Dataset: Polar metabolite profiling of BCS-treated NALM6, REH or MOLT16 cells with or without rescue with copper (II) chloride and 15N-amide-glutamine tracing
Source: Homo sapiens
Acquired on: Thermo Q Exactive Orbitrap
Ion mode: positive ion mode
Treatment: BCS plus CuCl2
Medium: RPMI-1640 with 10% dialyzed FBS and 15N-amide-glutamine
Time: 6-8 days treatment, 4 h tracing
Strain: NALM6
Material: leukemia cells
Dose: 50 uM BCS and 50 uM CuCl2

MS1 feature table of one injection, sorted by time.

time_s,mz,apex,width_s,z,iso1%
356,347.096,7.0e4,15,-,-
356,337.009,6.3e4,51,-,-
356,209.154,6.2e4,85,-,-
356,115.087,5.8e4,26,-,-
358,165.996,1.4e5,28,-,-
358,122.006,1.3e5,51,-,-
358,382.015,1.3e5,26,-,-
358,760.955,1.2e5,23,-,-
358,289.071,9.7e4,32,-,-
358,123.014,6.1e4,69,-,-
358,182.190,5.9e4,60,-,-
358,225.196,5.7e4,35,-,-
358,384.001,5.7e4,28,-,-
358,200.165,5.6e4,91,-,-
358,396.197,5.4e4,75,-,-
358,367.987,5.3e4,26,-,-
358,403.304,5.1e4,16,-,-
359,338.033,4.7e5,69,-,-
359,85.076,4.1e5,6,-,-
359,332.998,8.2e4,29,-,-
359,502.244,6.6e4,68,-,-
359,267.083,6.1e4,22,-,-
361,230.175,5.9e4,37,-,-
362,321.014,8.6e4,86,-,-
362,96.044,5.0e4,9,-,-
364,130.061,1.6e5,60,-,-
364,227.102,6.9e4,91,-,-
364,182.009,5.4e4,116,-,-
364,790.617,5.0e4,38,-,-
365,718.570,1.1e5,47,-,-
365,681.477,6.9e4,62,-,-
365,814.625,5.8e4,16,-,-
366,299.122,9.3e4,23,-,-
366,247.087,6.7e4,48,-,-
366,317.133,5.3e4,19,-,-
368,164.092,1.2e5,32,-,-
368,144.081,9.0e4,31,-,-
368,295.210,5.4e4,29,-,-
369,537.193,7.0e4,110,-,-
369,132.081,6.9e4,15,-,-
369,156.102,5.5e4,19,-,-
369,774.628,5.1e4,13,-,-
371,85.076,5.1e5,7,-,-
371,98.071,5.0e5,6,-,-
371,284.069,4.3e5,10,-,-
371,267.083,5.3e4,18,-,-
371,290.268,5.1e4,38,-,-
372,159.092,7.4e4,31,-,-
372,536.166,5.2e4,42,-,-
374,104.053,4.3e5,25,-,-
374,556.030,2.2e5,31,1,22
374,135.028,1.4e5,23,-,-
374,157.072,1.4e5,25,-,-
374,107.065,1.0e5,21,-,-
375,113.023,5.6e5,31,1,6
375,319.064,5.5e5,49,1,15
375,142.050,1.9e5,50,-,-
375,146.060,1.4e5,26,-,-
375,210.061,1.0e5,47,-,-
375,360.072,5.8e4,7,-,-
377,185.165,6.7e4,32,-,-
377,151.058,6.2e4,18,-,-
377,225.196,5.1e4,10,-,-
378,90.055,3.4e5,56,-,-
378,137.045,2.3e5,22,-,-
378,140.044,2.2e5,23,-,-
378,134.035,1.7e5,25,-,-
378,161.064,5.8e4,38,-,-
380,156.079,1.0e5,16,-,-
380,150.065,5.9e4,32,-,-
380,157.079,5.4e4,19,-,-
381,786.595,6.0e5,10,1,50
381,732.551,5.3e5,6,1,32
381,140.082,4.6e5,6,-,-
381,137.082,4.1e5,6,-,-
381,758.562,3.4e5,6,1,39
381,810.596,3.2e5,6,1,44
381,782.563,2.7e5,6,-,-
381,126.066,1.8e5,7,-,-
381,149.082,1.7e5,7,-,-
381,152.082,1.7e5,7,-,-
381,784.579,1.7e5,6,-,-
381,762.586,1.6e5,48,1,24
381,166.098,1.6e5,6,-,-
381,680.474,1.4e5,68,-,-
381,663.451,1.4e5,67,1,46
381,190.108,1.3e5,56,-,-
381,155.075,9.4e4,22,-,-
381,768.546,9.3e4,12,-,-
381,176.092,9.1e4,46,-,-
381,134.118,8.8e4,29,-,-
381,123.040,6.6e4,71,-,-
381,237.196,6.5e4,57,-,-
381,461.206,5.6e4,66,-,-
381,447.346,5.3e4,112,-,-
381,384.294,5.2e4,121,-,-
383,179.093,5.4e5,6,-,-
383,111.092,5.0e5,4,-,-
383,336.022,4.6e5,67,-,-
383,136.087,4.4e5,6,-,-
383,185.092,3.9e5,6,-,-
383,151.098,3.7e5,4,-,-
383,154.098,3.4e5,9,-,-
383,450.932,3.3e5,7,-,-
383,122.071,3.0e5,7,-,-
383,127.087,2.9e5,6,-,-
383,125.082,2.9e5,25,-,-
383,163.098,2.7e5,6,-,-
383,126.103,2.6e5,9,-,-
383,148.087,2.5e5,6,-,-
383,178.109,2.3e5,7,-,-
383,139.087,2.2e5,6,-,-
383,175.098,2.1e5,9,-,-
383,138.103,2.1e5,6,-,-
383,130.159,2.0e5,29,-,-
383,202.109,2.0e5,6,-,-
383,110.071,1.9e5,6,-,-
383,184.073,1.9e5,10,-,-
383,138.066,1.8e5,7,-,-
383,213.098,1.8e5,72,-,-
383,123.067,1.7e5,9,-,-
383,131.082,1.5e5,25,-,-
383,143.082,1.5e5,6,-,-
383,410.072,1.4e5,13,-,-
383,203.103,1.4e5,18,-,-
383,161.082,1.4e5,7,-,-
383,134.071,1.2e5,12,-,-
383,164.082,1.2e5,13,-,-
383,413.982,1.1e5,12,-,-
383,118.065,1.1e5,47,-,-
383,128.082,1.0e5,10,-,-
383,205.108,9.3e4,9,-,-
383,414.033,9.1e4,12,-,-
383,193.054,9.1e4,34,-,-
383,165.077,8.9e4,13,-,-
383,115.087,8.0e4,9,-,-
383,168.069,7.5e4,27,-,-
383,194.085,7.1e4,62,-,-
383,283.174,6.8e4,69,-,-
383,109.076,6.6e4,9,-,-
383,173.092,5.9e4,18,-,-
383,144.138,5.9e4,93,-,-
383,215.066,5.7e4,50,-,-
383,219.174,5.5e4,83,-,-
383,516.038,5.5e4,29,-,-
383,315.173,5.1e4,15,-,-
384,459.974,1.2e5,145,-,-
388,141.066,4.7e5,25,-,-
388,159.077,2.3e5,21,-,-
388,230.102,8.7e4,24,-,-
390,155.048,1.4e5,10,-,-
390,691.991,1.0e5,44,1,40
390,293.040,8.1e4,67,-,-
390,194.045,6.6e4,46,-,-
391,212.055,3.0e5,31,1,12
393,131.034,1.2e5,43,-,-
394,392.010,5.7e4,34,-,-
394,232.107,5.4e4,16,-,-
397,230.065,1.8e5,43,-,-
399,155.048,4.4e5,10,-,-
399,404.980,6.0e4,33,-,-
399,696.946,5.9e4,33,-,-
400,152.057,2.3e5,19,-,-
400,421.958,6.3e4,44,-,-
402,101.071,6.3e5,6,-,-
402,97.076,5.4e5,6,-,-
402,112.087,4.9e5,6,-,-
402,233.076,3.4e5,49,-,-
402,111.092,3.3e5,4,-,-
402,146.045,3.0e5,19,-,-
402,73.076,2.2e5,6,-,-
402,90.547,1.5e5,76,-,-
402,151.097,1.5e5,15,-,-
402,428.082,9.3e4,27,-,-
402,155.093,7.9e4,12,-,-
402,170.093,7.7e4,9,-,-
402,115.050,5.5e4,96,-,-
402,165.114,5.5e4,16,-,-
403,830.904,1.2e5,43,1,37
403,172.116,7.1e4,87,-,-
405,420.954,3.8e5,49,-,-
405,201.051,5.5e4,15,-,-
406,496.938,1.1e5,40,-,-
406,418.947,8.1e4,38,-,-
406,134.081,5.6e4,24,-,-
408,85.076,5.2e5,6,-,-
408,178.123,2.0e5,28,-,-
409,188.056,6.4e4,22,-,-
411,341.046,1.2e5,34,-,-
411,203.139,9.7e4,22,-,-
412,73.076,8.7e4,6,-,-
412,130.086,7.3e4,91,-,-
415,836.907,5.0e5,34,1,38
415,102.128,1.8e5,31,-,-
415,252.047,1.3e5,30,-,-
417,852.882,1.4e5,34,-,-
417,630.046,1.3e5,31,1,32
417,852.172,8.3e4,13,-,-
418,90.091,2.0e5,13,-,-
418,302.242,1.1e5,85,-,-
